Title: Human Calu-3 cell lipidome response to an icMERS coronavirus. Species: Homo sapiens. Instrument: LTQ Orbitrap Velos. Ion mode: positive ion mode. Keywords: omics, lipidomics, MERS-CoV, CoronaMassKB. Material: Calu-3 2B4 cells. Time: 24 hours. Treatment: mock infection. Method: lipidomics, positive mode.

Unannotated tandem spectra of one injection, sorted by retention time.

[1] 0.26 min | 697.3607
big peaks at m/z 680.1722.
mid-size peaks at m/z 305.2895; 323.3245; 612.8260; 639.6917; 641.5986; 652.9547; 678.9824.
small peaks at m/z 193.0332; 207.1411; 216.8952; 340.0526; 443.0292; 451.1825; 476.5384; 512.0623; 517.2924; 564.5156; 566.6309; 579.1323; 600.0659; 606.5638; 610.4106; 611.8956; 613.6925; 617.0192; 635.7396; 667.8191.

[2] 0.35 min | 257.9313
big peaks at m/z 216.7968; 240.1339; 241.2060.
mid-size peaks at m/z 158.1229; 182.0838; 197.0838; 198.2015; 200.2539; 202.0430; 212.9397; 222.1837; 230.9154; 239.1941.
small peaks at m/z 58.9782; 124.9694; 136.0642; 169.8797; 171.0905; 211.9760; 213.8711; 215.1000; 218.8108; 225.1107; 231.8687.

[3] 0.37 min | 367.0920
big peaks at m/z 308.9492.
mid-size peaks at m/z 340.2047; 349.2754.
small peaks at m/z 96.9513; 111.1265; 146.9183; 155.8934; 179.0723; 184.9864; 205.0694; 207.1219; 233.2551; 259.0663; 323.0632; 331.3501; 350.2502.

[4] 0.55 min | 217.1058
big peaks at m/z 154.9957; 173.0148; 199.1177.
mid-size peaks at m/z 129.0379; 175.9362.
small peaks at m/z 123.0953; 129.9164; 142.0260; 143.0244; 157.0987; 158.0031; 161.0539; 189.8616; 193.8333; 200.0600.

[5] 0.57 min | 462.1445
big peaks at m/z 445.1186.
mid-size peaks at m/z 444.0437.
small peaks at m/z 99.0165; 327.3836; 348.6940; 376.8753; 381.0512; 402.0927; 403.0465; 410.3912; 413.4533; 417.9830; 419.0358; 426.1633; 435.8805.

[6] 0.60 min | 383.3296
big peaks at m/z 365.2224.
mid-size peaks at m/z 163.1334; 191.2429; 206.9776; 241.1670; 247.3101; 299.0463; 309.1492; 322.9321; 324.0956; 324.9475; 327.2505; 338.9180; 340.0534; 347.0595; 365.9785.
small peaks at m/z 95.1204; 135.1468; 157.1201; 253.1889; 264.9667; 284.9788; 297.9158; 301.0370; 313.3419; 321.1944; 342.9439; 350.3388.

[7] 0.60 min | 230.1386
big peaks at m/z 212.1442; 213.1419.
mid-size peaks at m/z 101.9047; 170.1579; 193.9682; 202.9818.
small peaks at m/z 184.2369; 206.8708.

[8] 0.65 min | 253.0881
big peaks at m/z 235.1147.
mid-size peaks at m/z 195.0971; 207.2446; 217.2293.
small peaks at m/z 59.0843; 98.9819; 108.9949; 110.9797; 125.1464; 132.9579; 136.8723; 151.0171; 154.9112; 163.1533; 164.9540; 169.0041; 175.0587; 176.9591; 192.9988; 196.1042; 197.0860; 199.0846; 211.2097; 218.0540; 225.1859.

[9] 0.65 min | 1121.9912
big peaks at m/z 1104.2411.
mid-size peaks at m/z 758.6231; 938.9599; 1001.8796; 1024.0519; 1026.7727; 1035.9264; 1062.6096; 1077.6427; 1078.8010; 1082.7845.

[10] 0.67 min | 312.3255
big peaks at m/z 294.2433; 295.1954.
mid-size peaks at m/z 109.1139; 164.2000; 227.0613; 241.1902; 243.2405; 254.0061; 276.0981; 277.0513; 284.0933.
small peaks at m/z 74.1082; 76.0821; 123.1485; 128.0466; 151.1893; 179.2313; 196.8478; 207.2639; 211.0496; 215.0289; 229.1228; 233.2026; 238.9366; 268.8155; 272.1873; 289.2792; 290.1161.

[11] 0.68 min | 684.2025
big peaks at m/z 429.0547.
mid-size peaks at m/z 355.0334; 665.8674; 666.9166.
small peaks at m/z 209.0402; 221.0175; 266.9317; 295.2204; 341.0043; 359.1139; 371.0914; 502.2472; 514.4484; 592.7229; 598.9600; 603.6901; 608.2460; 611.3533; 623.7070; 624.9760; 632.9705; 641.0569; 642.7799; 652.4939; 661.5642; 675.3313.

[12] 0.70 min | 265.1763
big peaks at m/z 247.2057.
mid-size peaks at m/z 206.1282.
small peaks at m/z 81.0604; 109.0245; 113.0964; 122.9891; 125.0916; 135.0743; 139.0710; 149.1198; 163.1620; 165.1902; 173.0758; 177.2292; 181.0045; 205.1172; 207.1183; 219.1982; 229.1725; 236.9887; 237.9835; 248.0799.

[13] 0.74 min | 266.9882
big peaks at m/z 249.1228.
mid-size peaks at m/z 121.0430; 206.9980; 211.1069; 221.0882; 248.1656; 250.1830.
small peaks at m/z 82.9023; 95.0792; 102.0554; 103.8802; 123.0600; 128.9303; 132.8909; 139.0723; 144.9985; 147.0107; 151.0684; 167.1650; 169.1483; 183.1381; 184.9961; 189.0497; 203.1120; 209.0125; 226.1138; 231.2005; 239.2660.

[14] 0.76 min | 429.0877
big peaks at m/z 341.1227.
mid-size peaks at m/z 318.9199; 411.1306.
small peaks at m/z 128.9296; 165.0756; 169.0746; 193.0650; 209.0045; 270.2935; 320.1161; 342.1041; 342.9747; 344.0687; 345.0217; 346.9745; 358.0949; 359.1438; 365.2788; 368.9595; 371.1299; 384.9021; 392.9883; 399.2284; 412.2366; 413.0032; 416.0301; 420.5065.

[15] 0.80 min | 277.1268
big peaks at m/z 203.1532; 259.1351.
mid-size peaks at m/z 83.1111; 136.9540; 179.1275; 205.0376; 213.1369; 216.8317; 231.0354; 233.0021; 236.8812.
small peaks at m/z 85.0943; 113.0407; 147.0462; 150.1798; 156.9953; 160.1245; 161.0989; 163.1053; 207.1696; 215.2748; 218.0280; 219.1706; 235.9449; 238.8907; 239.8830; 254.8433; 260.1212.

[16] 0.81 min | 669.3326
big peaks at m/z 609.7656; 625.5856; 650.8871.
mid-size peaks at m/z 275.0234; 295.2569; 349.2048; 370.3488; 567.2083; 580.2552; 597.9238; 602.9460; 606.9741; 642.1464; 647.5403; 652.3146; 661.2960.
small peaks at m/z 125.1046; 197.1794; 299.7037; 339.3399; 439.8992; 457.0531; 530.1935; 564.2120; 584.9025; 608.7224; 635.2272; 641.2314.

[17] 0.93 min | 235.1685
big peaks at m/z 217.1105.
mid-size peaks at m/z 146.9779; 175.0185; 176.0288; 179.0477; 192.9486; 193.9855.
small peaks at m/z 85.0940; 96.9704; 118.8865; 128.9054; 139.1254; 157.1905; 161.2044; 177.0651; 187.0041; 190.0553; 203.1428; 207.1367; 218.1716.

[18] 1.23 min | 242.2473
big peaks at m/z 224.2190.
mid-size peaks at m/z 155.1785; 162.8857; 163.9579; 198.0955; 200.0707; 201.2152; 206.1997; 225.1440.
small peaks at m/z 81.0794; 95.0336; 110.0240; 115.9908; 121.1086; 129.0775; 133.0548; 134.9642; 136.9738; 145.1571; 150.1251; 153.0391; 165.1181; 168.9646; 183.0594; 184.0496; 196.1370; 201.9617.

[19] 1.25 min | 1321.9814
big peaks at m/z 1026.3885.
mid-size peaks at m/z 1200.9061.

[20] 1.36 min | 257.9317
big peaks at m/z 234.8485; 240.1347; 241.1964.
mid-size peaks at m/z 148.8296; 165.1853; 171.9414; 196.8721; 198.1742; 216.9716; 239.0488.
small peaks at m/z 99.0102; 102.0095; 108.9736; 119.0296; 123.0041; 126.1259; 171.1824; 190.1080; 196.1143; 198.7932; 204.1290; 211.1744; 213.1140; 216.1534; 217.8674; 223.2502; 230.1933; 232.8393.

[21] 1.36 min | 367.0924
big peaks at m/z 308.9998.
mid-size peaks at m/z 340.0261; 349.2064.
small peaks at m/z 127.1697; 171.1598; 205.1872; 254.7589; 283.0579; 305.2426; 307.2374; 307.9450; 310.1815; 323.0612; 325.0984; 338.9764; 341.0037; 350.2008.

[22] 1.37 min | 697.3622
big peaks at m/z 653.9833; 679.0630; 680.0375.
mid-size peaks at m/z 305.2910; 353.2606; 415.6682; 484.2230; 511.5801; 609.0458; 611.8841; 612.9958; 635.8572; 636.8600; 646.5660; 649.8738; 652.9280; 655.0645; 661.0213; 665.4194.
small peaks at m/z 246.0789; 455.6526; 544.9333; 557.9299; 610.7459; 622.6346; 637.8853; 670.1130; 680.7888.

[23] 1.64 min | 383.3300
big peaks at m/z 322.8652; 365.1222.
mid-size peaks at m/z 163.1389; 247.2487; 327.2039.
small peaks at m/z 137.1546; 177.0797; 211.0994; 225.2732; 245.2609; 255.1344; 263.2180; 264.9280; 269.0126; 272.9265; 281.2602; 297.2115; 298.9371; 299.6731; 300.9119; 309.3814; 328.1525; 337.2122; 338.9139; 340.1022; 351.1892; 356.9886; 365.8002.

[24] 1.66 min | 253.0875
big peaks at m/z 235.1059.
mid-size peaks at m/z 193.0676; 195.1074; 207.1852; 209.1163; 211.1298; 217.2300.
small peaks at m/z 109.0214; 111.0745; 125.1397; 129.0726; 135.0149; 139.9199; 149.1092; 150.8882; 155.0898; 164.9892; 175.0097; 177.1313; 179.0850; 180.1015; 194.0507; 196.1918; 197.0780; 205.9368; 220.8009; 225.1578; 226.0002.

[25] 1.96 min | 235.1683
big peaks at m/z 217.1790.
mid-size peaks at m/z 119.0681; 125.1249; 135.1028; 137.1656; 138.9978; 151.0698; 175.1413; 176.0676; 179.1283; 193.0509; 199.1779; 207.2120; 218.0125.
small peaks at m/z 77.0693; 83.0827; 123.0963; 124.0718; 147.0968; 149.1680; 150.0364; 163.1937; 165.1560; 167.2015; 191.8772; 205.2073.

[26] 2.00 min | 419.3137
big peaks at m/z 127.1103; 275.2163; 358.8624; 374.9780; 401.2595; 402.0720.
mid-size peaks at m/z 148.9328; 250.1884; 271.2381; 293.2245; 304.8461; 307.3567; 318.9257; 332.8849; 333.9295; 335.0806; 336.0252; 357.2151; 360.0946; 361.0584; 376.0028; 377.9506; 379.1060; 403.1329.
small peaks at m/z 113.1048; 346.9436; 381.1682; 387.1284.

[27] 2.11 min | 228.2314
big peaks at m/z 210.1456; 211.0866.
mid-size peaks at m/z 186.1729; 193.2328.
small peaks at m/z 109.1095; 128.1306; 128.8567; 132.9771; 151.1010; 155.1730; 168.9750; 192.2151; 199.0186; 226.1105.

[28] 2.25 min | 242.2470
big peaks at m/z 224.1759; 225.0511.
mid-size peaks at m/z 145.0947; 168.0148; 197.8934; 198.9187; 199.9938; 200.9907; 206.1030; 207.2305; 226.1718.
small peaks at m/z 82.0802; 98.9279; 101.0903; 109.0956; 123.0714; 135.1049; 137.1428; 138.0281; 140.9265; 181.9418; 196.1303; 202.0328; 236.8338.

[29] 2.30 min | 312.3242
big peaks at m/z 294.2085; 295.2762.
mid-size peaks at m/z 195.0222; 253.2213; 255.1209; 266.1705; 271.2216; 296.0112.
small peaks at m/z 118.0931; 137.0571; 138.1018; 141.9102; 143.8755; 172.9752; 180.7870; 191.0533; 210.7757; 214.0466; 226.8814; 230.0114; 236.2972; 238.9318; 250.0995; 257.2656; 267.1612; 277.0886; 282.3529; 284.2222.

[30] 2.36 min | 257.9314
big peaks at m/z 216.9364; 241.0883.
mid-size peaks at m/z 133.0702; 155.0715; 214.1278; 221.1660; 240.1086.
small peaks at m/z 84.0641; 98.0173; 124.1525; 141.0973; 150.9709; 153.0052; 185.8719; 192.1097; 201.1773; 211.2125; 212.0222; 215.9066; 229.2088; 231.0316.

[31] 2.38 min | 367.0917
big peaks at m/z 308.9670; 349.0483.
mid-size peaks at m/z 340.1184.
small peaks at m/z 123.1026; 205.1557; 212.1411; 227.0263; 269.2769; 283.1284; 287.0721; 294.8883; 306.9872; 311.1981; 322.9727; 323.8890; 331.2076; 350.0761.

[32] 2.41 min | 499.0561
big peaks at m/z 417.0253; 455.4633; 480.8468; 481.5009.
mid-size peaks at m/z 251.2679; 323.1896; 366.0731; 369.1735; 401.2643; 411.9290; 414.0948; 414.7865; 439.1008; 441.0267; 478.9900; 482.4114; 489.7406.
small peaks at m/z 226.2149; 261.2822; 293.8571; 298.2812; 304.9543; 307.2141; 340.1943; 347.0869; 360.9872; 379.9511; 428.1744.

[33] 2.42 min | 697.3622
big peaks at m/z 323.3663; 611.9113; 680.5231.
mid-size peaks at m/z 257.9501; 340.0418; 481.1077; 512.6907; 539.3071; 614.8711; 633.7424; 637.0593; 648.3846; 660.1750; 661.6293; 678.8783; 679.5632; 682.7744.
small peaks at m/z 178.0098; 239.0879; 281.9663; 438.0917; 441.1848; 452.3596; 494.1608; 548.9491; 558.0130; 633.0380; 653.9423.

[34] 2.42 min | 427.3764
big peaks at m/z 269.1330.
mid-size peaks at m/z 185.0648; 287.1846; 315.3596.
small peaks at m/z 99.0418; 111.1486; 128.9552; 147.0353; 297.2459; 306.8222; 326.7866; 328.8215; 343.0291; 350.9191; 364.9869; 366.9365; 385.0438; 409.0228; 410.1436.

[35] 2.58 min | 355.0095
big peaks at m/z 337.0038.
mid-size peaks at m/z 267.0085; 281.2120; 293.0645; 295.1024; 309.0454.
small peaks at m/z 103.0544; 120.0131; 127.0217; 175.0865; 181.0882; 211.0904; 214.0175; 215.1961; 228.9601; 235.9902; 239.0345; 247.0269; 257.0931; 265.1002; 265.7995; 269.0586; 279.1327; 296.1891; 313.2246; 331.8587; 338.0541.

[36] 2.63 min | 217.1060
big peaks at m/z 155.0443; 173.1224; 199.0594.
mid-size peaks at m/z 129.0497; 157.1786; 175.9297.
small peaks at m/z 83.0890; 89.0310; 111.0250; 114.1468; 119.0340; 157.9127; 161.2025; 171.0638; 175.1978; 189.0648; 199.9561.

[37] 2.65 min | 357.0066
big peaks at m/z 339.2444.
mid-size peaks at m/z 181.1469; 198.0999; 253.2405; 257.1078; 296.9931; 311.1418; 313.1146; 327.1685; 340.1517; 348.7834.
small peaks at m/z 155.0233; 176.1092; 199.1308; 207.2555; 212.1536; 228.0905; 249.2407; 262.1067; 263.0670; 265.3061; 267.2442; 275.1989; 295.0750; 312.0632; 321.2354; 323.1749; 325.2227.

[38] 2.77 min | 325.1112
big peaks at m/z 307.1913.
mid-size peaks at m/z 289.2203; 308.2287.
small peaks at m/z 123.0919; 126.9901; 143.0294; 145.0580; 148.9705; 156.0661; 163.1151; 165.0729; 167.1658; 171.1771; 221.1921; 223.0852; 229.2176; 230.1905; 241.2085; 251.1795; 261.3011; 265.1936; 267.1538; 279.2604; 280.1886; 281.2630; 283.3019; 290.3185; 309.2010.

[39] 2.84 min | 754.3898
big peaks at m/z 268.0166.
mid-size peaks at m/z 737.4584.
small peaks at m/z 719.3763; 736.7698.

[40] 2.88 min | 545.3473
big peaks at m/z 527.5735; 528.3727.
mid-size peaks at m/z 510.3985; 536.2783; 536.9564.
small peaks at m/z 133.0912; 177.2256; 239.2440; 283.2241; 303.2868; 380.2776; 395.3665; 403.3469; 429.4882; 483.2797; 485.4140; 486.7231; 489.3806; 500.3977; 501.3083; 509.3952; 513.5039; 529.2683; 534.1064.

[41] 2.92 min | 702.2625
big peaks at m/z 684.6505; 685.5197.
mid-size peaks at m/z 364.2728; 667.4755.
small peaks at m/z 216.1663; 288.0105; 325.2650; 339.3031; 494.1281; 495.2095; 524.7305; 534.3069; 573.1123; 600.4636; 604.3521; 623.5574; 627.9072; 639.4653; 647.2226; 649.5157; 670.5251; 671.5056; 672.2751; 678.5769; 682.0417; 682.7440; 691.1335; 694.0308.

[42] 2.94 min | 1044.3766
big peaks at m/z 1027.5054.
mid-size peaks at m/z 921.1926; 1009.5626; 1032.3765.
small peaks at m/z 381.3607; 589.0643; 626.4562; 645.7403; 662.5788; 764.8245; 802.6352; 861.0122; 866.4601; 879.5779; 883.6988; 926.7598; 927.4380; 937.6091; 944.0131; 945.1029; 965.3552; 984.8856; 999.7659; 1000.6265; 1007.9272; 1011.6795; 1026.3608; 1030.6084.

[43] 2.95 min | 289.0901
big peaks at m/z 106.0207; 271.0939.
mid-size peaks at m/z 88.1110; 126.9800; 227.1556.
small peaks at m/z 107.0473; 116.9597; 144.9196; 168.1487; 169.0916; 187.0818; 195.1022; 199.1393; 201.1023; 225.1129; 228.1681; 229.1894; 235.1260; 241.1484; 243.1061; 244.1853; 253.1274; 257.2169; 259.0410; 261.1436; 272.0800.

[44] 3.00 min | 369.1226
big peaks at m/z 161.9636.
mid-size peaks at m/z 159.9770; 160.9654; 208.0483; 337.1127.
small peaks at m/z 116.0020; 209.0297; 210.0570; 233.9797; 351.2359.

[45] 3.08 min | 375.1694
big peaks at m/z 319.1084; 375.1710.
mid-size peaks at m/z 263.0461.

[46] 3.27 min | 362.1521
big peaks at m/z 280.0909.
mid-size peaks at m/z 198.9739; 221.0183.
small peaks at m/z 104.1068; 104.9922; 159.1310; 201.0361; 273.7131; 296.0976; 318.1790.

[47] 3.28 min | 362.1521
big peaks at m/z 280.0958; 280.9458; 302.0596.
small peaks at m/z 185.1228; 187.1216; 199.0138; 201.0847; 344.3248; 345.4141.

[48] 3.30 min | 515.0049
big peaks at m/z 186.9948.
mid-size peaks at m/z 104.9918; 268.9977.

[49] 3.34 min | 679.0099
big peaks at m/z 515.0809; 558.9423; 621.4070; 647.7561.
mid-size peaks at m/z 309.2527; 323.3319; 336.1095; 409.3924; 442.2932; 449.2402; 457.2807; 525.2839; 545.5021; 550.3403; 561.5565; 567.0772; 594.9195; 597.1953; 605.3253; 617.8137; 620.3754; 622.5729; 623.4028; 635.2643; 641.3818; 646.5147; 649.6784; 669.9663.

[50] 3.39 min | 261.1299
big peaks at m/z 243.1917.
mid-size peaks at m/z 161.0904; 171.0405; 201.0242; 215.2185; 217.2046; 242.0354; 244.1874.
small peaks at m/z 97.0875; 117.0897; 136.9541; 144.0650; 144.9981; 147.1871; 155.0494; 157.1935; 172.0804; 174.1166; 175.0951; 179.0707; 198.1269; 199.1289; 204.9396; 213.1135; 218.1210; 226.2619; 229.1439; 233.2457.

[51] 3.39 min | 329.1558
big peaks at m/z 255.1194; 329.1559.
mid-size peaks at m/z 98.9837; 123.0413; 137.0569; 181.0832; 183.0621; 197.0776.
small peaks at m/z 128.9530; 138.0648; 164.9196; 165.0529; 174.9919; 186.9115; 195.0986; 197.1132; 226.8858; 237.1088; 239.0898.
